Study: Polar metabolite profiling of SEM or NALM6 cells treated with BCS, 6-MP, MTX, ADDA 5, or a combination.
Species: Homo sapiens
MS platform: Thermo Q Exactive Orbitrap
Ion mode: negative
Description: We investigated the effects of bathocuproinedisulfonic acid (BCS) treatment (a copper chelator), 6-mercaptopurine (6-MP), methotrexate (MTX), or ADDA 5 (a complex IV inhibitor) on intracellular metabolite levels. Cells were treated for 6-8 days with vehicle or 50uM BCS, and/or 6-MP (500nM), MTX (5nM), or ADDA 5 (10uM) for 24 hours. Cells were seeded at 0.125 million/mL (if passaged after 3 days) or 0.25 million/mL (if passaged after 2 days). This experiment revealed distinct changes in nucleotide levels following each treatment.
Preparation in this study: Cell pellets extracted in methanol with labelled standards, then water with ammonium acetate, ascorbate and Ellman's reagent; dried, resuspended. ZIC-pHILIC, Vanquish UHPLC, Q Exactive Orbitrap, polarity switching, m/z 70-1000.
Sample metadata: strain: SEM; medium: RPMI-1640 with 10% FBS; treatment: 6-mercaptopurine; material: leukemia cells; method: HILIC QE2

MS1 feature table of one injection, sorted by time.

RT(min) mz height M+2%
8.18 369.014 1.9e6 -
8.18 109.042 1.3e6 -
8.18 365.084 1.2e6 -
8.18 353.009 1.1e6 -
8.18 305.024 4.4e5 -
8.18 349.014 3.9e5 -
8.18 262.018 3.1e5 -
8.18 318.084 2.8e5 -
8.18 329.073 2.3e5 -
8.18 265.057 2.1e5 -
8.18 328.014 2.0e5 -
8.18 411.090 2.0e5 -
8.18 249.043 1.9e5 -
8.18 563.950 1.7e5 -
8.18 377.035 1.7e5 -
8.20 336.062 2.4e6 -
8.20 345.075 4.8e5 -
8.20 293.069 3.3e5 -
8.20 375.086 3.0e5 -
8.22 349.039 8.1e5 -
8.28 101.025 2.3e6 -
8.28 329.073 7.8e5 -
8.28 152.990 5.9e5 -
8.28 234.062 4.6e5 -
8.28 428.095 4.5e5 -
8.28 138.987 3.5e5 -
8.28 167.005 2.8e5 -
8.30 263.058 2.3e6 -
8.30 339.074 1.9e6 4
8.30 291.084 1.6e6 -
8.30 396.960 1.3e6 -
8.30 259.985 6.9e5 -
8.30 262.062 4.4e5 -
8.30 338.078 3.8e5 -
8.30 259.977 3.7e5 -
8.30 371.029 2.8e5 -
8.30 343.034 2.7e5 -
8.30 229.987 2.3e5 -
8.30 515.035 2.2e5 -
8.30 391.001 1.9e5 -
